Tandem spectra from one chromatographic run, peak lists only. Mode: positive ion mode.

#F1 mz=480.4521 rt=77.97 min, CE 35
141.008 94
264.168 87
313.281 70
323.382 75
347.296 74
376.420 80
380.375 141
385.782 89
393.853 71
406.336 107
416.320 107
422.096 99
423.317 124
439.092 93
449.013 88
457.188 112
462.238 999
463.407 402

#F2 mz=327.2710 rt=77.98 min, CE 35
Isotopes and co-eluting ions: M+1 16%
123.022 35
136.897 35
142.975 39
174.978 173
176.872 102
183.000 90
187.117 42
197.097 36
200.957 32
250.940 460
252.961 999
255.183 96
271.013 39
283.283 74
293.252 31
297.063 37
311.112 708
312.077 36

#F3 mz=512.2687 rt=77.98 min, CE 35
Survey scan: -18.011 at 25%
227.125 171
252.026 174
258.195 167
286.310 451
309.078 264
325.985 153
370.367 292
380.296 365
392.024 457
422.237 330
440.034 182
449.290 557
459.034 209
465.937 186
469.182 324
476.513 910
485.327 203
494.479 999

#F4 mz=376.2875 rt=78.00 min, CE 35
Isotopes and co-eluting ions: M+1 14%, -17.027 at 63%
149.198 114
154.965 74
165.179 88
169.132 106
183.093 74
185.217 61
289.895 66
302.236 166
311.260 123
320.175 144
326.940 106
330.787 88
332.054 72
340.667 172
341.352 488
345.372 78
358.338 999
359.128 290

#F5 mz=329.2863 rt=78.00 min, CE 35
123.129 32
174.968 105
176.915 48
197.088 35
201.200 26
229.123 48
249.150 39
250.913 479
252.908 999
255.105 121
283.056 67
285.354 29
287.754 59
292.955 46
293.886 46
297.168 53
311.127 732
312.136 71

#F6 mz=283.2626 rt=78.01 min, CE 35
81.065 110
95.087 190
108.976 223
111.036 87
120.993 132
123.040 146
135.062 89
149.074 210
151.136 69
163.056 205
209.226 62
218.967 67
239.186 62
247.300 430
265.171 999
267.186 174
268.085 63
274.263 87

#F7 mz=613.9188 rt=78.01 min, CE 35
292.988 239
297.222 356
325.065 264
337.200 361
340.186 242
348.068 217
353.250 247
407.341 288
441.018 469
495.316 216
509.220 236
515.205 403
525.593 481
553.441 207
555.431 203
577.867 294
595.557 999
596.434 295

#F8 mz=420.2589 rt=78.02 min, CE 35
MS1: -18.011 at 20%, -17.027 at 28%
122.970 161
142.984 71
169.182 140
181.178 65
196.938 81
287.084 74
304.033 88
305.333 86
322.690 136
335.233 63
361.284 71
368.684 77
370.990 68
374.233 102
379.218 84
385.225 128
402.228 999
403.038 168

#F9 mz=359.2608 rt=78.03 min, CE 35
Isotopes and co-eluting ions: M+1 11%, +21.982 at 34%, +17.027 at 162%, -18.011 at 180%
135.088 20
146.997 39
176.986 26
233.154 26
247.161 45
251.211 97
253.223 20
255.133 45
257.062 23
263.331 23
265.269 76
271.128 56
288.874 24
295.102 39
297.208 33
323.191 86
341.283 999
342.115 54

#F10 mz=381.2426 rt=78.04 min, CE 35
123.040 22
179.007 20
207.150 22
223.260 32
231.174 20
237.108 24
279.248 42
281.198 74
293.107 86
307.213 84
321.194 83
323.058 55
335.357 54
339.702 20
345.384 27
363.282 999
366.129 22
372.101 25

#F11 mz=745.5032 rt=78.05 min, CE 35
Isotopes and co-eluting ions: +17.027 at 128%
233.185 408
251.120 415
271.159 513
277.059 508
295.024 407
325.264 752
334.925 373
365.179 813
483.250 958
491.129 426
557.239 431
567.488 555
573.532 626
657.245 427
671.730 717
691.972 787
713.508 421
727.323 999

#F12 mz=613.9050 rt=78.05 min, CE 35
199.168 525
219.176 451
267.287 537
327.280 643
331.150 457
335.302 599
349.374 867
351.222 567
369.092 536
407.270 755
425.364 876
491.135 470
523.816 550
525.303 999
553.389 779
567.174 949
595.071 805
596.746 697

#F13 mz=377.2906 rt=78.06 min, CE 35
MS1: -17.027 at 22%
123.050 56
130.985 104
185.036 88
203.247 71
247.046 78
249.270 44
255.264 66
281.141 98
289.238 93
315.356 69
317.223 124
319.159 265
328.025 49
332.130 125
340.802 60
356.945 82
359.205 999
360.126 55

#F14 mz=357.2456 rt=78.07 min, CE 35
106.012 50
125.111 21
149.185 25
150.840 16
245.174 17
251.246 128
254.974 35
256.287 13
264.132 13
269.114 13
289.247 20
303.165 16
314.699 81
322.833 16
340.358 953
341.266 999
342.158 56
350.305 27

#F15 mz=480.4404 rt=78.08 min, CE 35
255.314 108
257.075 141
287.142 110
309.291 138
320.026 105
339.013 132
379.951 324
388.235 198
398.124 128
405.055 106
408.151 150
419.868 328
421.387 135
422.314 240
444.230 234
445.329 178
462.332 999
463.324 477

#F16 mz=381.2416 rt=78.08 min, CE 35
193.010 15
209.029 29
248.954 19
251.209 17
265.014 44
277.307 36
281.220 15
293.163 55
309.116 51
317.126 15
321.319 23
323.140 43
335.220 15
339.870 30
353.342 17
357.742 17
363.353 999
371.743 26

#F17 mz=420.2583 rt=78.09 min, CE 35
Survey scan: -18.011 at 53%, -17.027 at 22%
167.169 138
170.991 78
268.071 110
304.069 83
329.085 97
341.143 91
346.100 118
353.382 155
355.142 171
356.995 155
367.118 159
374.382 110
384.351 111
385.264 375
389.000 100
401.698 218
402.352 999
403.192 122

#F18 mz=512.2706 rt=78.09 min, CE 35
208.997 198
254.073 344
255.196 169
256.223 330
266.270 200
284.333 342
332.196 170
347.145 250
380.702 299
422.119 407
436.816 192
452.114 249
462.906 244
465.885 413
477.343 735
493.575 470
494.289 999
495.318 975

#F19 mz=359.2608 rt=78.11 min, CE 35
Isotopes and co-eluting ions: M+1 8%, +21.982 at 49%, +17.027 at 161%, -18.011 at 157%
106.034 55
171.877 15
251.237 46
299.254 19
313.260 12
315.677 17
323.147 23
340.397 999
341.356 684

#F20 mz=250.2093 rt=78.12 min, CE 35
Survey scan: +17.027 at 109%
114.942 180
115.900 149
117.978 179
133.942 54
170.042 74
174.093 999
176.194 84
180.050 236
186.945 132
188.188 64
192.079 85
194.104 120
204.158 212
214.140 52
222.217 106
232.228 427
232.852 150
235.190 70

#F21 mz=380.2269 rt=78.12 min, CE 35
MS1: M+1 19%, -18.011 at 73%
177.151 60
179.977 50
207.241 67
247.809 69
255.208 76
270.004 87
290.940 58
301.210 74
312.950 50
315.894 74
321.142 116
322.268 143
335.241 56
343.019 109
344.182 361
350.056 309
362.272 999
363.178 294

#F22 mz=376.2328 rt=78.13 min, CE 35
156.899 251
164.998 397
181.192 656
228.999 241
248.168 300
253.006 253
255.146 470
264.286 551
274.810 489
326.882 319
330.098 238
335.695 317
340.405 273
341.295 999
345.870 759
348.406 430
358.251 967
359.226 607

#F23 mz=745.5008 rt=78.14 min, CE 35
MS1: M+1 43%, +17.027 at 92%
323.195 288
413.145 283
418.923 260
421.242 328
427.391 303
439.371 486
461.287 299
473.090 296
570.271 499
573.630 421
615.452 432
634.517 447
659.286 260
660.583 373
709.413 458
713.591 376
727.237 999
727.861 580

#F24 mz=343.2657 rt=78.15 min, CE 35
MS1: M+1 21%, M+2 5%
281.338 11
295.318 13
298.164 11
299.311 15
308.281 24
309.208 26
313.010 19
326.253 999
327.129 82

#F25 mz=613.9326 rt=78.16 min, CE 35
325.127 264
337.311 278
352.376 267
353.380 172
381.266 211
383.254 230
399.219 176
483.297 297
497.314 264
507.547 171
524.244 248
526.230 195
552.482 193
553.264 157
554.173 195
591.271 284
595.327 999
596.106 407

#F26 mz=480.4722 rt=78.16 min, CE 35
194.982 229
210.926 178
266.018 133
294.913 197
303.369 141
366.382 163
393.245 225
394.158 163
406.406 237
421.326 580
422.502 326
431.218 259
434.358 325
437.075 243
444.264 141
445.185 210
462.204 980
463.194 999

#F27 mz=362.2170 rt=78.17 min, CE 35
109.074 102
111.101 126
121.014 119
167.204 165
170.049 126
171.091 156
255.118 500
279.230 444
287.736 168
297.993 101
304.218 97
305.227 182
311.061 151
312.974 299
318.081 98
327.027 228
344.211 999
345.067 445

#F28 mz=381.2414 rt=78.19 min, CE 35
197.065 12
209.204 25
232.955 21
237.082 22
271.283 10
279.183 21
293.232 22
307.172 19
321.339 35
323.201 76
335.012 38
345.170 54
363.271 999
364.312 36
366.837 11

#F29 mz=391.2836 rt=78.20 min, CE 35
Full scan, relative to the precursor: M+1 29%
148.958 999
149.981 344
154.163 43
166.906 95
167.879 113
169.095 55
247.842 46
278.799 227
279.890 331
332.329 68
343.246 42
346.268 118
347.208 71
357.103 54
363.817 80
374.360 439
375.451 86
383.265 62

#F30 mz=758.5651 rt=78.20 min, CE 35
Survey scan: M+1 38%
265.188 538
281.188 623
295.051 466
313.128 657
325.293 805
400.409 519
414.889 422
429.162 759
430.486 819
453.417 999
469.390 467
568.142 498
604.900 629
666.532 701
705.169 653
724.434 679
727.108 451
740.235 759

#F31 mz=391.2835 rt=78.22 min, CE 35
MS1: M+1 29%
148.919 999
149.932 297
166.983 231
168.026 175
227.110 72
236.047 122
260.298 89
279.052 331
279.947 264
317.040 174
328.184 54
349.152 56
356.273 97
357.070 68
361.212 231
374.113 408
375.172 343
382.840 120

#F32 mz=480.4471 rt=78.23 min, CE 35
180.785 121
292.134 85
294.124 174
323.760 94
340.770 112
362.245 72
379.282 74
386.686 137
416.452 66
420.279 200
422.338 200
423.311 424
434.045 98
434.926 103
438.951 202
444.246 153
462.232 999
463.216 279

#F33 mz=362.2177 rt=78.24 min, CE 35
128.890 296
135.027 235
140.004 277
152.922 320
156.950 211
211.980 500
255.128 750
270.298 396
270.997 220
285.117 325
289.150 504
302.311 325
303.262 222
319.284 292
321.317 422
325.695 611
326.952 539
343.345 999

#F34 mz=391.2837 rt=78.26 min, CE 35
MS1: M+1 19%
137.183 50
149.005 999
149.926 512
166.908 329
226.999 46
254.159 37
279.088 166
279.978 175
303.012 48
307.073 65
328.129 57
343.190 211
356.769 68
373.375 34
374.383 342
375.337 92
376.654 59
378.438 41

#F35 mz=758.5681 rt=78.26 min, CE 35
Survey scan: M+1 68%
267.214 476
340.811 389
396.372 384
417.015 466
467.667 779
481.589 999
488.779 559
518.513 572
535.243 392
540.646 744
585.439 446
635.134 423
669.692 424
686.715 754
697.668 468
700.147 437
739.930 501
740.722 876

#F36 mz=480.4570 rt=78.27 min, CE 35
142.974 460
155.073 227
216.168 165
293.228 159
308.229 199
310.342 189
326.228 368
371.338 173
422.363 566
423.198 485
431.438 234
434.167 432
438.969 304
443.904 243
445.373 476
462.264 930
463.239 999
465.245 486

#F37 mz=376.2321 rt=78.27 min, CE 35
123.166 139
130.914 93
143.048 126
177.006 110
255.297 239
269.171 97
283.264 118
288.330 138
294.839 110
312.881 129
319.285 135
320.319 229
331.357 77
332.723 126
340.234 129
341.176 672
358.376 999
359.123 409

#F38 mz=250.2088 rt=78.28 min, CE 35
81.105 57
112.117 79
114.953 272
115.992 203
124.060 58
138.093 244
152.896 58
165.921 74
173.070 355
174.057 999
175.960 70
192.165 202
204.184 197
208.089 415
208.983 417
222.068 360
229.013 90
232.125 796

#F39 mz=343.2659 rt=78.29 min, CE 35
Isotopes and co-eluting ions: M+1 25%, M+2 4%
307.197 30
325.223 999

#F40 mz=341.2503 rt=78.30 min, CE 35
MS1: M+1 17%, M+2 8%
109.099 23
121.050 31
135.000 48
146.982 14
149.108 21
161.101 16
173.086 13
183.070 15
187.142 14
197.034 12
208.982 13
217.089 21
245.096 26
247.292 44
295.109 12
299.163 14
305.263 33
323.213 999

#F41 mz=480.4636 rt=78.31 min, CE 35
336.296 141
349.336 166
355.045 122
375.180 115
393.151 142
395.121 157
398.857 147
410.092 175
421.406 110
422.137 159
423.478 190
427.243 157
439.070 185
445.038 276
452.327 157
462.397 999
463.253 599
471.512 237

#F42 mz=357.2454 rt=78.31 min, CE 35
119.123 13
161.094 22
171.091 34
209.167 29
225.038 38
226.758 11
253.173 16
254.871 11
263.042 48
269.265 57
283.143 31
287.206 12
298.818 12
315.309 18
316.033 15
329.378 20
339.321 999
340.332 76

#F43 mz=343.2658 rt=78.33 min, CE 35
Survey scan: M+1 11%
307.315 34
325.212 999

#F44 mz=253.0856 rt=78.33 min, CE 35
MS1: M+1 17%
122.993 32
129.046 84
151.033 999
152.093 31
153.191 38
167.219 37
175.171 35
177.222 43
179.104 35
185.116 37
195.057 106
197.068 71
207.203 48
211.102 39
217.129 82
225.042 195
235.172 301
238.172 177

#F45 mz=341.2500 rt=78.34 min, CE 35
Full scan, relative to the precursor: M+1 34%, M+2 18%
109.063 17
121.116 36
135.062 36
149.073 22
159.047 10
161.117 15
163.136 12
209.015 11
217.006 13
231.129 16
245.219 13
247.287 46
253.286 11
299.276 10
305.261 38
323.185 999

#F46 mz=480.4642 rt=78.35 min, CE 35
292.312 180
352.929 142
381.110 207
389.793 336
392.326 148
420.416 825
423.257 309
431.139 232
432.248 234
434.205 204
436.021 205
437.352 146
444.180 238
444.985 306
448.836 178
462.381 999
463.323 891
464.213 171

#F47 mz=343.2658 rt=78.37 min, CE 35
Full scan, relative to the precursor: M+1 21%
307.206 45
325.221 999

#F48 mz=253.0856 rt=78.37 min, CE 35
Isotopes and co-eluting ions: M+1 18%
122.980 36
128.937 82
149.107 36
150.970 999
151.887 52
167.121 64
174.937 48
177.073 49
179.044 38
185.009 51
195.094 78
197.064 121
207.223 68
217.147 114
225.188 155
235.246 227
238.109 177
239.175 39

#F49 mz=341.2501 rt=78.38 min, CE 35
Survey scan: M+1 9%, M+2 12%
108.967 26
121.054 25
135.113 31
146.994 16
149.064 19
157.003 13
160.929 15
173.022 12
209.051 12
217.212 17
231.094 12
245.106 16
247.227 57
283.139 12
295.250 11
299.259 12
305.253 28
323.264 999

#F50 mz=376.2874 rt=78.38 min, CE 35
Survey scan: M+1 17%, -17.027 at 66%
122.974 187
141.022 214
167.106 156
187.890 106
251.239 184
261.237 347
263.099 98
265.250 105
288.171 142
319.227 334
327.219 151
330.977 127
333.055 294
334.268 154
341.321 999
348.342 255
358.235 642
359.199 571

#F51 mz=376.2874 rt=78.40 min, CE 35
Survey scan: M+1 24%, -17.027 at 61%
118.886 110
133.015 108
169.062 203
179.108 204
193.237 267
237.158 160
248.161 297
250.136 134
255.142 596
309.260 120
319.136 121
320.170 136
331.241 121
332.918 156
341.213 791
358.408 999
359.271 908
360.858 345

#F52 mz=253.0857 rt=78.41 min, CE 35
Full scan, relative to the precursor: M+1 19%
123.008 73
128.977 92
150.986 999
166.915 44
175.059 33
177.108 57
179.083 37
185.040 30
194.005 42
195.099 89
197.215 39
207.068 32
211.178 40
212.143 22
217.135 28
225.146 109
235.076 211
238.076 182

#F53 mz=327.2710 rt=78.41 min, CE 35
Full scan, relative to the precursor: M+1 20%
174.841 241
177.061 34
181.035 58
187.161 48
197.007 107
213.161 64
215.267 47
249.185 59
250.991 482
252.903 943
255.082 235
269.105 83
283.239 44
287.851 57
293.215 42
298.259 38
311.123 999
312.159 74

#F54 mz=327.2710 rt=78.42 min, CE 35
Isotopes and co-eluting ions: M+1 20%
108.931 23
128.956 26
130.144 26
143.017 31
144.009 20
155.098 25
214.047 49
227.957 46
250.258 54
251.017 39
251.951 60
268.305 55
279.237 24
282.221 46
283.106 23
297.210 36
310.187 999
311.104 128

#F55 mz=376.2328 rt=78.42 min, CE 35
110.999 108
123.144 159
140.920 148
164.149 110
169.067 163
260.174 128
261.933 129
263.332 181
271.103 133
309.193 155
313.299 261
319.195 135
320.149 313
326.819 291
330.310 324
340.972 544
358.245 999
359.229 812

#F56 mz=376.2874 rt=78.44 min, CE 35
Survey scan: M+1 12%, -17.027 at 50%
109.000 120
112.998 122
194.219 120
204.181 110
255.081 359
277.184 288
279.205 327
302.118 128
311.156 200
318.806 299
320.300 165
329.153 246
332.242 141
341.224 864
344.130 107
349.104 176
358.053 505
358.958 999

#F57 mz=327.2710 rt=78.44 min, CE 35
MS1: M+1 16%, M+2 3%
99.046 35
123.108 88
133.026 42
174.935 194
177.045 39
182.981 62
197.094 36
215.077 52
228.999 52
241.082 58
250.894 609
252.995 779
255.062 144
283.123 62
287.703 69
293.312 40
311.221 999
312.219 74

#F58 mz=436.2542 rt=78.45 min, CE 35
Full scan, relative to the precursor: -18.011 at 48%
152.163 229
240.945 230
257.758 207
325.221 155
347.404 326
348.422 206
354.315 286
358.853 235
361.407 132
372.297 167
376.258 586
377.250 182
390.728 255
391.366 225
395.162 383
400.869 177
415.016 284
418.205 999

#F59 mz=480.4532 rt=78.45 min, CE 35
217.149 174
236.748 97
294.293 174
312.231 165
325.194 150
336.256 260
337.196 121
348.727 100
379.420 155
390.714 149
407.329 206
417.053 209
423.127 407
435.282 210
439.352 233
444.352 265
462.324 999
463.425 364

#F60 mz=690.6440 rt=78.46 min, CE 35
303.228 112
365.063 139
368.840 195
393.242 129
452.424 232
477.227 272
485.712 206
528.381 129
537.429 129
552.712 120
558.533 224
592.769 141
609.102 129
637.387 117
644.156 129
654.355 180
672.356 999
673.157 141

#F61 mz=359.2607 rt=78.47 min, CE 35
101.984 17
105.954 38
314.330 57
340.420 999
341.342 310

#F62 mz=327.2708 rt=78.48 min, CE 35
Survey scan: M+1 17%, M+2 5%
98.898 76
112.033 44
129.059 59
150.991 49
175.024 195
176.997 84
183.102 62
215.176 45
249.134 56
250.985 502
252.899 800
255.061 134
269.201 48
283.278 90
293.325 86
309.246 65
311.164 999
312.141 46

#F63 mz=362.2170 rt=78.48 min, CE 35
122.957 133
139.064 196
141.058 109
147.083 108
164.130 117
166.986 119
171.076 73
248.957 97
255.307 94
302.270 182
306.066 101
313.131 129
318.696 85
326.711 120
330.943 411
344.285 999
345.189 373
352.711 79

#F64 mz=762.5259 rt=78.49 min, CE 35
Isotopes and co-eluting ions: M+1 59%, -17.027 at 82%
246.150 246
357.816 390
359.912 331
449.459 999
519.255 427
547.180 253
555.313 261
576.431 227
606.303 463
634.927 336
645.788 172
704.383 750
716.191 190
726.077 533
730.019 300
730.639 508
744.078 616
745.626 743

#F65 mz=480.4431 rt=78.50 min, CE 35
139.042 134
195.051 109
207.112 193
225.124 202
227.140 124
236.973 114
315.142 177
323.346 139
327.371 258
392.448 222
399.368 120
417.280 190
422.171 480
436.302 223
444.684 278
452.412 121
462.328 999
463.356 673

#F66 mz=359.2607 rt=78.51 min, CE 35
102.020 15
106.002 45
296.332 12
314.359 65
315.326 21
340.347 999
341.366 377

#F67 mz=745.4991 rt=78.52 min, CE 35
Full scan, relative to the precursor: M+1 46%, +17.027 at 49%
253.214 469
255.092 242
302.157 420
323.363 291
329.226 283
411.185 280
415.451 297
427.428 279
451.254 353
466.279 476
515.675 704
539.025 242
573.579 999
615.189 332
682.007 297
709.386 387
715.629 455
727.250 633

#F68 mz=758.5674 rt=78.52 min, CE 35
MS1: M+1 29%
239.270 220
281.192 333
377.047 181
415.287 241
428.764 435
472.811 212
513.417 302
540.526 233
554.422 199
577.326 203
629.680 276
668.586 349
684.393 152
699.695 284
712.262 254
721.950 190
740.179 999
742.352 160

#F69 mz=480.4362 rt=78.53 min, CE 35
173.074 102
202.954 122
219.226 99
234.258 107
266.165 141
308.376 221
353.356 115
393.330 268
406.189 97
416.738 102
422.272 262
423.652 100
427.254 172
429.071 130
439.100 129
462.366 999
463.230 635
471.299 129

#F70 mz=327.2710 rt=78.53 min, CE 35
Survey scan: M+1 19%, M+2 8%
128.930 17
146.110 18
155.999 29
213.076 34
214.190 32
228.074 51
242.200 18
250.213 98
251.135 24
251.985 57
268.170 25
282.208 43
286.853 23
292.181 75
293.357 22
300.239 24
310.152 999
311.166 141

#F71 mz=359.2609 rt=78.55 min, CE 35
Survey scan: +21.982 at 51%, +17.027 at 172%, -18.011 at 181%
102.088 408
106.013 999
107.134 79
120.845 187
132.928 102
135.169 84
207.070 95
212.954 67
235.055 84
247.103 74
251.254 635
255.159 94
283.211 87
297.248 119
298.025 112
312.760 285
315.337 727
330.975 62

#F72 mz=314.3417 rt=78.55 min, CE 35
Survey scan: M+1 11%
157.876 47
269.042 13
272.853 40
278.312 19
279.181 10
283.157 10
296.290 999
297.170 138
304.758 11

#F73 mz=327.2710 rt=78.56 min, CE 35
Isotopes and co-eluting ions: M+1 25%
115.048 31
129.097 20
143.041 19
155.163 24
198.087 18
214.101 27
228.175 46
249.176 37
250.161 86
251.034 25
252.136 45
268.265 38
279.188 21
282.237 32
297.035 46
300.248 32
310.169 999
311.088 76

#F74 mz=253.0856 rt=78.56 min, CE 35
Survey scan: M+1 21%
93.009 99
96.120 154
104.006 94
106.876 91
150.908 864
152.029 999
167.041 107
170.117 207
180.109 160
196.084 77
197.250 132
208.123 240
220.183 72
225.071 253
226.081 209
236.113 371
239.101 194
240.223 138

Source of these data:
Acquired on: LTQ-FT (Thermo Fisher Scientific)
Sample: blank injection
Study: LC-MS analysis of parsley
